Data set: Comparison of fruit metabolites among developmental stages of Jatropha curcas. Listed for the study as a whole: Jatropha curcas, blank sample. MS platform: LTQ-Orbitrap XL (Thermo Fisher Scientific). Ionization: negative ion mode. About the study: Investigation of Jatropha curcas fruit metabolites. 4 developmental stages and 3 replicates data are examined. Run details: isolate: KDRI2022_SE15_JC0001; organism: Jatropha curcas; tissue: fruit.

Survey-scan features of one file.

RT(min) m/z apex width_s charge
6.53 359.083 2.0e5 12 -
6.53 667.193 2.0e5 12 1
6.53 371.083 1.9e5 12 -
6.53 499.152 1.8e5 7 -
6.53 848.235 1.7e5 12 2
6.53 491.124 1.7e5 10 -
6.56 875.287 8.6e5 8 1
6.56 701.234 6.5e5 7 1
6.56 327.093 5.9e5 8 -
6.56 348.102 5.6e5 20 -
6.56 313.041 4.8e5 7 -
6.56 149.009 2.3e5 10 -
6.56 604.069 1.7e5 10 -
6.56 1275.408 1.6e5 7 -
6.59 768.137 1.0e6 6 1
6.59 383.083 7.7e5 6 1
6.59 313.114 5.3e5 6 -
6.59 459.135 4.9e5 10 -
6.59 445.156 4.1e5 14 1
6.59 349.090 3.5e5 6 -
6.59 691.206 3.3e5 5 1
6.59 505.141 3.2e5 6 -
6.59 581.192 2.5e5 8 -
6.59 205.046 2.2e5 8 -
6.59 259.022 1.9e5 8 -
6.59 913.266 1.9e5 13 1
6.59 1355.362 1.7e5 8 -
6.59 203.104 1.4e5 8 -
6.61 1013.246 1.0e6 12 1
6.61 847.292 4.5e5 6 1
6.61 740.142 4.5e5 8 1
6.61 905.298 4.3e5 6 -
6.61 540.165 3.7e5 24 1
6.61 783.240 3.6e5 8 1
6.61 503.161 2.7e5 16 1
6.61 763.190 2.6e5 9 1
6.61 411.025 2.4e5 22 1
6.61 411.081 2.4e5 9 -
6.61 662.223 2.1e5 10 -
6.61 399.114 1.6e5 19 -
6.61 429.124 1.6e5 14 -
6.61 176.002 1.4e5 8 -
6.61 368.065 1.4e5 8 -
6.64 412.145 1.1e6 9 1
6.64 395.166 2.7e5 8 -
6.64 1037.340 2.5e5 6 1
6.64 735.195 2.1e5 8 -
6.64 1017.276 2.0e5 12 1
6.64 191.044 1.6e5 11 -
6.64 618.085 1.5e5 9 -
6.64 191.069 1.4e5 12 -
6.64 191.067 1.4e5 12 -
6.66 421.075 1.2e6 11 1
6.66 383.099 2.8e5 8 -
6.66 383.141 2.6e5 9 -
6.66 989.282 2.1e5 9 1
6.66 839.232 1.7e5 6 -
6.66 431.140 1.7e5 12 -
6.66 1021.382 1.6e5 11 1
6.66 574.198 1.4e5 8 -
6.66 383.157 1.4e5 8 -
6.69 289.033 1.1e6 11 1
6.69 525.112 9.3e5 8 1
6.69 369.104 3.4e5 9 -
6.69 481.096 3.2e5 11 1
6.69 289.023 3.2e5 11 -
6.69 867.225 2.6e5 11 1
6.69 236.077 2.2e5 11 -
6.69 717.175 1.9e5 6 -
6.69 127.040 1.7e5 8 -
6.69 777.277 1.4e5 6 -
6.69 366.104 1.4e5 11 -
6.72 642.224 3.8e5 8 1
6.72 493.177 3.7e5 9 1
6.72 282.054 3.1e5 17 -
6.72 227.033 1.9e5 23 -
6.72 428.140 1.9e5 9 -
6.72 832.271 1.8e5 8 1
6.74 670.219 6.2e5 9 1
6.74 336.093 3.9e5 8 -
6.74 409.075 3.2e5 8 -
6.74 285.082 2.7e5 11 -
6.74 558.122 2.0e5 9 1
6.74 658.219 2.0e5 6 -
6.74 630.224 1.5e5 5 -
6.74 855.225 1.4e5 6 -
6.74 546.122 1.4e5 6 -
6.77 112.988 3.1e5 6 -
6.77 496.167 2.1e5 8 -
6.77 807.266 1.4e5 6 -
6.79 242.067 8.1e5 8 -
6.79 949.256 5.8e5 8 1
6.79 465.151 3.9e5 6 -
6.79 418.098 2.9e5 8 -
6.79 689.204 2.5e5 6 -
6.79 602.198 2.2e5 6 -
6.79 1086.303 1.8e5 6 -
6.82 812.209 1.2e6 9 1
6.82 149.045 9.5e5 6 -
6.82 226.035 5.3e5 9 -
6.82 360.093 3.0e5 8 -
6.82 552.156 2.9e5 8 -
6.82 406.099 2.9e5 8 -
6.82 1064.330 2.7e5 11 1
6.82 138.056 2.6e5 8 -
6.82 394.135 2.2e5 9 1
6.82 797.256 1.9e5 9 -
6.82 397.098 1.9e5 15 -
6.82 1150.294 1.8e5 13 1
6.82 310.057 1.6e5 8 -
6.82 211.082 1.4e5 17 -
6.84 202.072 4.5e5 8 -
6.84 145.014 3.6e5 21 -
6.84 261.072 3.5e5 10 -
6.84 103.004 3.1e5 21 -
6.84 879.114 2.9e5 8 1
6.84 172.017 2.8e5 8 -
6.84 1196.372 2.8e5 8 1
6.84 1075.319 2.1e5 8 1
6.84 431.103 2.1e5 8 -
6.84 651.198 2.1e5 19 1
6.84 227.066 2.0e5 14 -
6.84 286.093 2.0e5 14 -
6.84 761.282 1.7e5 6 -
6.84 615.224 1.6e5 6 -
6.84 485.150 1.6e5 11 -
6.84 860.266 1.4e5 8 -
6.84 356.009 1.4e5 6 -
6.87 129.019 1.1e6 21 1
6.87 259.022 8.6e5 10 1
6.87 572.155 7.3e5 8 1
6.87 723.219 6.2e5 8 1
6.87 111.009 5.8e5 24 -
6.87 443.015 4.4e5 11 1
6.87 426.125 2.2e5 8 -
6.87 373.070 1.9e5 8 -
6.87 267.072 1.8e5 10 -
6.87 207.060 1.7e5 13 -
6.87 275.088 1.6e5 8 -
6.90 365.156 8.6e5 10 1
6.90 348.102 7.0e5 14 1
6.90 379.135 6.0e5 8 1
6.90 471.135 5.1e5 11 1
6.90 310.140 4.7e5 8 -
6.90 1061.329 2.9e5 14 1
6.90 209.070 2.0e5 11 -
6.90 357.103 1.8e5 18 -
6.90 515.208 1.6e5 8 -
6.92 347.193 1.1e6 6 -
6.92 346.114 8.0e5 8 1
6.92 551.182 4.6e5 8 1
6.92 353.156 3.4e5 10 -
6.92 522.202 3.1e5 8 1
6.92 263.088 2.3e5 8 -
6.92 556.187 2.2e5 6 -
6.92 209.071 1.8e5 6 -
6.92 393.062 1.8e5 6 -
6.92 209.061 1.7e5 10 -
6.92 343.124 1.6e5 21 -
6.92 439.085 1.6e5 8 -
6.92 779.293 1.5e5 8 -
6.95 299.062 1.0e6 8 1
6.95 457.096 4.9e5 6 -
6.95 885.235 4.8e5 8 1
6.95 365.120 4.7e5 10 -
6.95 323.146 4.2e5 8 -
6.95 558.175 3.4e5 8 -
6.95 307.043 3.1e5 6 -
6.95 507.192 2.7e5 10 1
6.95 781.224 2.5e5 13 1
6.95 537.203 2.3e5 6 -
6.95 685.240 1.9e5 6 -
6.95 535.187 1.8e5 8 -
6.95 713.235 1.8e5 10 1
6.95 576.213 1.7e5 6 -
6.95 394.107 1.7e5 16 -
6.95 563.182 1.6e5 10 -
6.95 307.034 1.6e5 6 -
6.95 219.098 1.6e5 8 -
6.95 354.104 1.5e5 10 -
6.95 299.088 1.5e5 6 -
6.95 442.016 1.4e5 16 -
6.95 523.187 1.4e5 10 -
6.98 521.171 5.8e5 10 -
6.98 815.266 3.4e5 8 1
6.98 427.085 2.0e5 6 -
7.00 220.046 1.2e6 8 1
7.00 163.025 6.0e5 11 -
7.00 181.072 4.5e5 18 -
7.00 397.075 3.2e5 8 -
7.00 239.041 3.1e5 8 -
7.00 947.308 2.6e5 8 -
7.00 785.256 2.4e5 8 -
7.00 181.060 2.1e5 6 -
7.00 202.036 2.0e5 8 -
7.00 477.182 1.9e5 6 -
7.00 353.109 1.7e5 14 -
7.00 498.154 1.6e5 8 -
7.03 887.287 7.7e5 6 1
7.03 359.083 5.4e5 6 -
